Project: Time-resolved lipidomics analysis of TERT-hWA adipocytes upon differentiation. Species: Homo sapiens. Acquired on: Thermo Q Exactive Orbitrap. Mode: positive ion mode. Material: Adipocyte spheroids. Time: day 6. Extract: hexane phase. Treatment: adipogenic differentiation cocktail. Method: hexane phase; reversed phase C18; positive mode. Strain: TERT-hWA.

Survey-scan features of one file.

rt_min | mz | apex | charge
22.54 | 383.3315 | 1.1e5 | -
22.54 | 261.1313 | 7.6e4 | -
22.54 | 896.8000 | 7.1e4 | -
22.54 | 439.8727 | 5.8e4 | -
22.54 | 330.1705 | 4.9e4 | -
22.59 | 588.5533 | 4.5e4 | -
22.63 | 899.7478 | 1.7e5 | 1
22.63 | 651.8677 | 8.7e4 | -
22.63 | 358.2511 | 7.3e4 | -
22.63 | 886.7732 | 6.2e4 | -
22.63 | 362.7597 | 5.5e4 | -
22.67 | 325.2211 | 5.8e4 | -
22.67 | 304.3004 | 4.5e4 | -
22.72 | 892.8342 | 8.8e4 | -
22.72 | 961.8226 | 8.0e4 | -
22.72 | 394.3017 | 7.2e4 | -
22.72 | 355.2820 | 4.9e4 | -
22.72 | 406.2810 | 4.3e4 | -
22.76 | 918.8499 | 1.3e5 | 1
22.81 | 923.8077 | 6.7e4 | 1
22.85 | 702.5375 | 4.4e4 | -
22.89 | 873.7328 | 7.4e4 | -
22.89 | 708.5132 | 6.8e4 | -
22.89 | 335.2563 | 4.4e4 | -
22.94 | 984.8980 | 1.3e5 | 1
22.94 | 374.0637 | 7.7e4 | -
22.94 | 989.8534 | 7.4e4 | 1
22.94 | 310.9135 | 5.6e4 | -
22.94 | 979.8117 | 5.4e4 | -
22.98 | 616.8165 | 1.0e5 | -
22.98 | 626.8453 | 1.0e5 | -
22.98 | 332.3317 | 4.4e4 | -
23.08 | 897.7905 | 4.8e4 | -
23.08 | 514.8767 | 4.4e4 | -
23.08 | 402.3586 | 4.2e4 | -
23.08 | 567.8931 | 3.9e4 | -
23.12 | 893.8385 | 5.9e4 | -
23.12 | 898.7933 | 5.3e4 | -
23.12 | 356.3893 | 4.7e4 | -
23.12 | 820.7803 | 4.2e4 | -
23.12 | 258.1706 | 4.2e4 | -
23.17 | 278.2695 | 4.7e4 | -
23.17 | 271.1893 | 4.4e4 | -
23.17 | 372.1366 | 4.3e4 | -
23.17 | 286.2746 | 3.8e4 | -
23.21 | 359.2054 | 5.2e4 | -
23.21 | 304.3004 | 4.7e4 | -
23.26 | 937.8214 | 2.1e5 | 1
23.26 | 953.7939 | 5.0e4 | -
23.26 | 308.9408 | 4.1e4 | -
23.30 | 384.3480 | 5.3e4 | -
23.35 | 349.2373 | 4.2e4 | -
23.35 | 375.2153 | 3.5e4 | -
23.40 | 361.8564 | 3.9e4 | -
23.40 | 754.3390 | 3.7e4 | -
23.44 | 330.1704 | 4.4e4 | -
23.44 | 413.3237 | 4.3e4 | -
23.53 | 421.8892 | 4.2e4 | -
23.53 | 674.7758 | 4.1e4 | -
23.53 | 322.2231 | 3.9e4 | -
23.58 | 911.8056 | 1.7e5 | 1
23.62 | 577.5397 | 8.2e4 | -
23.62 | 701.2564 | 4.4e4 | -
23.62 | 585.3767 | 4.3e4 | -
23.62 | 820.7797 | 4.2e4 | -
23.62 | 311.2204 | 4.1e4 | -
23.67 | 351.0999 | 1.5e5 | -
23.67 | 317.1945 | 3.7e4 | -
23.71 | 378.2131 | 5.6e4 | -
23.71 | 284.2225 | 4.3e4 | -
23.71 | 507.8604 | 4.3e4 | -
23.76 | 329.2307 | 4.6e4 | -
23.76 | 286.2019 | 4.5e4 | -
23.76 | 260.1498 | 4.4e4 | -
23.76 | 832.2418 | 3.7e4 | -
23.80 | 991.8682 | 1.2e5 | 1
23.80 | 666.6886 | 4.8e4 | -
23.80 | 571.4360 | 4.7e4 | -
23.80 | 316.2124 | 4.3e4 | -
23.85 | 986.9130 | 2.4e5 | 1
23.85 | 478.9280 | 4.7e4 | -
23.85 | 335.2563 | 4.7e4 | -
23.85 | 355.2821 | 4.7e4 | -
23.85 | 787.8425 | 4.5e4 | -
23.85 | 497.8318 | 4.1e4 | -
23.89 | 880.8342 | 1.9e5 | 1
23.89 | 885.7906 | 9.6e4 | -
23.94 | 311.1844 | 5.0e4 | -
23.94 | 762.8210 | 4.6e4 | -
23.94 | 674.7759 | 4.1e4 | -
23.94 | 538.1456 | 3.9e4 | -
23.94 | 281.2111 | 3.9e4 | -
23.98 | 470.8128 | 7.6e4 | -
23.98 | 315.1498 | 4.4e4 | -
23.98 | 464.2933 | 4.2e4 | -
24.02 | 368.4257 | 5.4e4 | -
24.02 | 309.1316 | 4.6e4 | -
24.02 | 293.1365 | 4.4e4 | -
24.02 | 372.1367 | 4.2e4 | -
24.07 | 284.2224 | 4.9e4 | -
24.07 | 327.1787 | 4.9e4 | -
24.07 | 295.1157 | 4.2e4 | -
24.07 | 419.3522 | 4.1e4 | -
24.12 | 305.2456 | 5.1e4 | -
24.12 | 283.1158 | 5.0e4 | -
24.12 | 415.3171 | 4.7e4 | -
24.12 | 309.1680 | 4.3e4 | -
24.12 | 283.9734 | 4.1e4 | -
24.16 | 289.1416 | 4.4e4 | -
24.20 | 965.8525 | 1.4e5 | 1
24.20 | 279.1939 | 3.7e4 | -
24.25 | 258.2069 | 4.3e4 | -
24.25 | 410.9405 | 3.9e4 | -
24.29 | 329.2305 | 4.7e4 | -
24.34 | 256.0797 | 5.3e4 | -
24.34 | 356.3893 | 4.6e4 | -
24.34 | 320.2437 | 4.4e4 | -
24.34 | 702.5374 | 4.3e4 | -
24.38 | 274.1887 | 4.4e4 | -
24.38 | 507.8604 | 4.2e4 | -
24.38 | 369.1894 | 4.0e4 | -
24.38 | 267.2688 | 3.9e4 | -
24.38 | 421.8893 | 3.8e4 | -
24.43 | 934.8815 | 7.9e4 | 1
24.43 | 939.8365 | 4.8e4 | -
24.47 | 258.1706 | 4.6e4 | -
24.47 | 300.1139 | 3.5e4 | -
24.52 | 256.0626 | 3.9e4 | -
24.56 | 271.0333 | 6.9e4 | -
24.56 | 556.9445 | 4.6e4 | -
24.56 | 317.1362 | 3.8e4 | -
24.56 | 369.2979 | 3.7e4 | -
24.60 | 300.2172 | 4.6e4 | -
24.60 | 670.8389 | 4.4e4 | -
24.60 | 295.9430 | 4.1e4 | -
24.65 | 286.2018 | 4.7e4 | -
24.65 | 311.2950 | 4.6e4 | -
24.65 | 497.8316 | 4.2e4 | -
24.65 | 324.2382 | 3.7e4 | -
24.69 | 297.1315 | 4.5e4 | -
24.74 | 456.2308 | 3.9e4 | -
24.78 | 304.1760 | 4.1e4 | -
24.78 | 269.0748 | 3.7e4 | -
24.78 | 288.2175 | 3.7e4 | -
24.82 | 908.8662 | 6.4e4 | -
24.82 | 355.2894 | 5.5e4 | -
24.82 | 322.2230 | 4.4e4 | -
24.82 | 565.8194 | 3.6e4 | -
24.91 | 281.2112 | 3.9e4 | -
24.96 | 429.3197 | 6.0e4 | -
24.96 | 751.5633 | 5.3e4 | -
24.96 | 507.8606 | 4.4e4 | -
24.96 | 361.8565 | 4.3e4 | -
24.96 | 357.9196 | 3.7e4 | -
25.00 | 385.2924 | 4.7e4 | -
25.00 | 567.5747 | 4.2e4 | -
25.05 | 988.9284 | 1.4e5 | 1
25.05 | 993.8841 | 6.0e4 | -
25.05 | 478.9278 | 4.7e4 | -
25.05 | 432.2815 | 4.2e4 | -
25.05 | 369.2977 | 4.2e4 | -
25.05 | 257.1752 | 4.0e4 | -
25.09 | 454.2937 | 5.3e4 | -
25.09 | 311.1848 | 4.1e4 | -
25.13 | 286.2744 | 4.3e4 | -
25.13 | 457.3510 | 4.2e4 | -
25.13 | 488.3958 | 3.8e4 | -
25.18 | 420.9689 | 6.3e4 | -
25.18 | 379.2530 | 4.9e4 | -
25.18 | 456.2304 | 3.9e4 | -
25.22 | 680.8674 | 5.3e4 | -
25.22 | 338.3421 | 4.3e4 | -
25.27 | 297.1687 | 4.5e4 | -
25.27 | 328.2486 | 4.4e4 | -
25.31 | 962.9119 | 5.3e4 | -
25.31 | 601.4720 | 3.7e4 | -
25.35 | 341.2670 | 4.2e4 | -
25.40 | 570.4376 | 1.9e5 | -
25.40 | 513.3718 | 9.1e4 | -
25.40 | 585.3767 | 4.5e4 | -
25.40 | 284.2224 | 4.4e4 | -
25.40 | 419.3521 | 4.2e4 | -
25.40 | 330.2642 | 4.1e4 | -
25.40 | 400.8848 | 4.0e4 | -
25.40 | 672.5262 | 3.6e4 | -
25.44 | 267.2688 | 4.7e4 | -
25.44 | 279.1939 | 4.6e4 | -
25.44 | 421.8892 | 4.4e4 | -
25.44 | 300.2539 | 4.2e4 | -
25.44 | 305.1725 | 4.0e4 | -
25.44 | 385.1842 | 3.7e4 | -
25.49 | 541.4514 | 5.2e4 | -
25.49 | 322.2228 | 3.8e4 | -
25.53 | 371.1016 | 4.5e4 | -
25.53 | 336.2023 | 4.3e4 | -
25.53 | 553.1989 | 4.0e4 | -
25.57 | 332.8974 | 4.4e4 | -
25.57 | 399.3476 | 3.9e4 | -
25.62 | 701.2559 | 4.4e4 | -
25.66 | 434.7810 | 6.4e4 | -
